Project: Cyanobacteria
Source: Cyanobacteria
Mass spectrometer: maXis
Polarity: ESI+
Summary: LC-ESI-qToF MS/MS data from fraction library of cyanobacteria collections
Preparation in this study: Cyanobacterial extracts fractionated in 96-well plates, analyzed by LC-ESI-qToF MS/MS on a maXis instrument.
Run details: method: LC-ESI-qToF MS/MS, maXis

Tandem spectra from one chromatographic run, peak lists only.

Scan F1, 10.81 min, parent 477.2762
mz:127.1471 int:61
mz:143.0048 int:70
mz:149.0244 int:67
mz:188.1017 int:68
mz:223.1343 int:87
mz:257.0830 int:66
mz:274.9767 int:63
mz:336.9420 int:62
mz:439.3191 int:71
mz:441.2919 int:89
mz:474.1018 int:100
mz:475.1035 int:71
mz:475.3419 int:75
mz:475.4016 int:66

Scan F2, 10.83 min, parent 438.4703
mz:171.1086 int:50
mz:179.1409 int:35
mz:209.0741 int:38
mz:216.9280 int:44
mz:238.9170 int:44
mz:250.1852 int:38
mz:315.1919 int:38
mz:326.0929 int:46
mz:331.1638 int:38
mz:345.2790 int:40
mz:351.8796 int:38
mz:371.1651 int:100
mz:395.2519 int:40
mz:436.3564 int:48

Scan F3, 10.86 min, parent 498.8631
mz:94.9825 int:11
mz:158.9619 int:25
mz:226.9527 int:100
mz:294.9403 int:13
mz:362.9278 int:21
mz:430.9098 int:10
mz:455.3131 int:34
mz:456.3131 int:20
mz:457.1287 int:14
mz:457.3323 int:19
mz:495.4378 int:13
mz:495.5667 int:17
mz:497.2997 int:12
mz:497.3631 int:11

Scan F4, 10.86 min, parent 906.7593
mz:158.9617 int:21
mz:226.9515 int:46
mz:233.1154 int:12
mz:294.9328 int:12
mz:430.9099 int:14
mz:441.2977 int:100
mz:442.2983 int:54
mz:485.3634 int:14
mz:498.8891 int:11
mz:522.5995 int:22
mz:566.8818 int:12
mz:634.8734 int:11
mz:903.5740 int:15
mz:904.5687 int:21

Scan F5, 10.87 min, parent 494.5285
mz:155.1010 int:29
mz:158.9621 int:34
mz:196.1091 int:26
mz:226.9530 int:84
mz:283.2696 int:22
mz:309.2582 int:22
mz:339.1405 int:21
mz:437.2470 int:21
mz:445.3792 int:23
mz:455.1274 int:23
mz:455.3151 int:100
mz:456.3090 int:27
mz:457.3621 int:23
mz:491.3058 int:37

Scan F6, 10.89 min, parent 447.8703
mz:127.1428 int:9
mz:149.0252 int:18
mz:149.1338 int:9
mz:158.9617 int:18
mz:175.1140 int:9
mz:202.1028 int:9
mz:226.9481 int:16
mz:227.9600 int:11
mz:243.9429 int:14
mz:381.3125 int:11
mz:382.2997 int:11
mz:399.2389 int:11
mz:445.3159 int:11
mz:446.3601 int:100

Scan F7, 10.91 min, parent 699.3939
mz:158.9616 int:14
mz:202.0836 int:96
mz:203.0857 int:18
mz:226.9507 int:54
mz:311.2987 int:16
mz:348.2517 int:23
mz:362.9359 int:36
mz:430.9153 int:100
mz:541.2178 int:14
mz:556.2360 int:15
mz:696.3509 int:22
mz:696.6425 int:20
mz:697.3354 int:16
mz:697.4516 int:14

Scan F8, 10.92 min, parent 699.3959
mz:158.9649 int:16
mz:202.0843 int:100
mz:203.0875 int:19
mz:226.9520 int:53
mz:294.9373 int:16
mz:348.2546 int:24
mz:362.9261 int:16
mz:401.2249 int:13
mz:430.9147 int:63
mz:498.9072 int:19
mz:504.2490 int:14
mz:593.2781 int:18
mz:650.3104 int:18
mz:696.3438 int:43

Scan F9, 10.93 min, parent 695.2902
mz:179.0698 int:17
mz:202.0855 int:27
mz:203.0866 int:26
mz:226.9516 int:34
mz:311.2943 int:33
mz:348.2520 int:19
mz:503.2471 int:40
mz:504.2515 int:18
mz:549.2867 int:36
mz:550.2915 int:22
mz:593.2736 int:100
mz:594.2827 int:26
mz:691.4466 int:19
mz:693.4716 int:22

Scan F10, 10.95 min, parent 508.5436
mz:142.0623 int:30
mz:155.0346 int:33
mz:179.1070 int:30
mz:184.1044 int:33
mz:224.2359 int:32
mz:270.3192 int:28
mz:291.1159 int:32
mz:308.2523 int:29
mz:437.2327 int:28
mz:441.2959 int:100
mz:442.3017 int:34
mz:464.4494 int:31
mz:469.3689 int:32
mz:471.1052 int:46

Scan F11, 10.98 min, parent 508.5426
mz:225.1181 int:30
mz:238.9511 int:28
mz:254.2404 int:30
mz:257.1151 int:25
mz:282.3173 int:26
mz:314.2429 int:28
mz:373.2205 int:25
mz:437.2362 int:35
mz:441.2980 int:100
mz:442.2942 int:33
mz:469.3542 int:34
mz:471.1052 int:40
mz:492.5505 int:29
mz:506.5607 int:34

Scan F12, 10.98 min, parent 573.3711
mz:173.0804 int:48
mz:226.9547 int:43
mz:231.2186 int:42
mz:232.9887 int:54
mz:289.1768 int:44
mz:293.1711 int:100
mz:333.9288 int:47
mz:441.2948 int:53
mz:447.2877 int:44
mz:447.9106 int:45
mz:498.2895 int:50
mz:509.1443 int:57
mz:570.3180 int:49
mz:571.3369 int:95

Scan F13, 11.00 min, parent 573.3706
mz:112.9804 int:100
mz:207.1339 int:63
mz:226.9543 int:59
mz:266.1118 int:47
mz:266.1929 int:58
mz:270.9760 int:48
mz:293.1670 int:78
mz:303.2303 int:76
mz:362.9297 int:49
mz:441.2920 int:72
mz:493.1858 int:58
mz:508.3672 int:48
mz:570.3160 int:97
mz:571.4349 int:75

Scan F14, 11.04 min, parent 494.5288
mz:102.9533 int:10
mz:135.0068 int:10
mz:155.1108 int:11
mz:208.0886 int:10
mz:226.9511 int:15
mz:232.2026 int:10
mz:270.3136 int:12
mz:447.3864 int:17
mz:448.3799 int:10
mz:455.3135 int:100
mz:456.3156 int:45
mz:457.3171 int:10
mz:491.3687 int:16
mz:492.2870 int:16

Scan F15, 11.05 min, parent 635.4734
mz:158.9641 int:31
mz:161.0970 int:13
mz:226.9499 int:100
mz:236.1330 int:14
mz:287.2410 int:18
mz:362.9246 int:20
mz:364.9335 int:13
mz:376.2434 int:14
mz:430.9135 int:31
mz:498.9120 int:14
mz:569.3170 int:16
mz:598.4003 int:14
mz:633.3796 int:15
mz:633.4793 int:22

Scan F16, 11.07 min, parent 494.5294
mz:158.9604 int:9
mz:226.9520 int:13
mz:242.2879 int:10
mz:270.3143 int:11
mz:324.9555 int:9
mz:408.0793 int:9
mz:424.9492 int:10
mz:446.8083 int:10
mz:455.1229 int:9
mz:455.3140 int:100
mz:456.3179 int:25
mz:457.3311 int:13
mz:463.7755 int:10
mz:492.5526 int:9

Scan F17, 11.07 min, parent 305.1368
mz:211.1479 int:41
mz:212.2439 int:100
mz:227.1826 int:45
mz:229.1299 int:41
mz:241.1459 int:45
mz:241.3035 int:47
mz:285.1850 int:40
mz:303.1229 int:39
mz:303.1363 int:58

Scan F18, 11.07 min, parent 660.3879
mz:123.0816 int:7
mz:173.1475 int:11
mz:207.1056 int:8
mz:221.1135 int:14
mz:315.2296 int:9
mz:350.2075 int:9
mz:404.1979 int:100
mz:405.1994 int:26
mz:406.1928 int:38
mz:407.1990 int:9
mz:459.3338 int:9
mz:657.3636 int:10
mz:657.4874 int:10
mz:658.3597 int:10

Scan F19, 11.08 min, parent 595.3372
mz:155.0912 int:89
mz:184.1283 int:86
mz:186.0908 int:72
mz:214.0808 int:73
mz:226.9642 int:70
mz:268.2944 int:76
mz:325.2281 int:68
mz:349.3098 int:74
mz:416.2756 int:69
mz:456.3214 int:100
mz:525.2819 int:86
mz:562.8623 int:69
mz:593.3485 int:74
mz:593.5344 int:78

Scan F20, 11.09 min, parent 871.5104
mz:438.5041 int:7
mz:441.2960 int:8
mz:442.3030 int:3
mz:455.3112 int:8
mz:456.3167 int:2
mz:533.2545 int:27
mz:534.2567 int:9
mz:535.2617 int:3
mz:592.2676 int:39
mz:593.2752 int:100
mz:594.2776 int:29
mz:595.2786 int:6

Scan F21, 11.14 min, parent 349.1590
mz:160.1315 int:100
mz:206.1162 int:37
mz:213.0022 int:37
mz:214.9656 int:33
mz:217.1014 int:38
mz:261.1375 int:46
mz:281.1342 int:39
mz:309.2025 int:37
mz:333.3004 int:45
mz:346.2601 int:48
mz:347.1693 int:37
mz:347.2185 int:58
mz:347.2516 int:68

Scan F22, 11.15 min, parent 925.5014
mz:158.9630 int:14
mz:226.9516 int:23
mz:403.2876 int:18
mz:430.9097 int:11
mz:494.5647 int:41
mz:495.5734 int:24
mz:537.2244 int:24
mz:613.2377 int:50
mz:614.2476 int:13
mz:645.2665 int:85
mz:646.2737 int:17
mz:657.5512 int:10
mz:922.0098 int:28
mz:923.5601 int:100

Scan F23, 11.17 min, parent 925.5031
mz:226.9527 int:32
mz:316.9544 int:14
mz:494.5695 int:64
mz:495.5658 int:23
mz:498.8991 int:19
mz:537.2256 int:79
mz:538.2250 int:69
mz:539.2271 int:18
mz:613.2401 int:54
mz:614.2422 int:26
mz:645.2685 int:42
mz:646.2751 int:21
mz:922.0117 int:24
mz:923.5651 int:100

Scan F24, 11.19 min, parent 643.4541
mz:138.0516 int:100
mz:226.9559 int:33
mz:283.2657 int:35
mz:348.2499 int:93
mz:370.1512 int:25
mz:400.2896 int:25
mz:507.1444 int:26
mz:639.4128 int:25
mz:640.4208 int:75
mz:640.5946 int:30
mz:640.9414 int:56
mz:641.3411 int:29
mz:641.4533 int:49
mz:641.5683 int:25

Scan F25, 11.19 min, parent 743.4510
mz:158.9624 int:49
mz:192.1321 int:56
mz:226.9499 int:100
mz:285.3504 int:44
mz:323.9314 int:48
mz:393.2151 int:46
mz:407.2368 int:47
mz:430.9162 int:62
mz:441.2964 int:50
mz:469.9286 int:47
mz:631.3873 int:52
mz:741.4855 int:77
mz:741.5266 int:51
mz:741.8436 int:51

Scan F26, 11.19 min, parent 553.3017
mz:265.9604 int:13
mz:287.1546 int:11
mz:376.2906 int:11
mz:441.2084 int:20
mz:482.2662 int:11
mz:483.2736 int:11
mz:497.2795 int:100
mz:498.2820 int:47
mz:518.3540 int:10
mz:534.4012 int:9
mz:550.4670 int:11
mz:550.6273 int:37
mz:551.3519 int:72
mz:551.6268 int:26

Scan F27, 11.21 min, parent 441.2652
mz:175.0327 int:5
mz:213.2553 int:4
mz:270.3094 int:4
mz:307.1495 int:4
mz:315.1579 int:8
mz:349.0949 int:4
mz:436.2080 int:5
mz:438.2350 int:12
mz:438.3075 int:4
mz:438.4464 int:4
mz:438.5045 int:100
mz:438.8089 int:4
mz:439.3800 int:4
mz:439.5062 int:60

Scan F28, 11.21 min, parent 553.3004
mz:124.0868 int:7
mz:282.3193 int:8
mz:441.2170 int:21
mz:442.2249 int:10
mz:497.2788 int:100
mz:498.0590 int:7
mz:498.2815 int:39
mz:499.2744 int:14
mz:515.2858 int:10
mz:519.7953 int:7
mz:543.8419 int:7
mz:550.6226 int:29
mz:551.3582 int:55
mz:551.6308 int:19

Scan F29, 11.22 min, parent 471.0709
mz:116.0514 int:11
mz:129.9854 int:11
mz:135.0050 int:13
mz:172.1155 int:60
mz:173.1129 int:17
mz:184.8882 int:11
mz:197.0163 int:12
mz:265.9586 int:18
mz:268.0358 int:14
mz:294.9474 int:12
mz:419.2381 int:13
mz:468.2819 int:11
mz:469.3293 int:100
mz:469.3776 int:20

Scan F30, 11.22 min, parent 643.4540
mz:226.9498 int:63
mz:235.1366 int:59
mz:283.2705 int:42
mz:302.2110 int:56
mz:315.1967 int:45
mz:405.1917 int:38
mz:436.3950 int:39
mz:639.4119 int:98
mz:640.4096 int:100
mz:640.5813 int:42
mz:640.9506 int:43
mz:641.3583 int:50
mz:641.4019 int:71
mz:641.4485 int:72
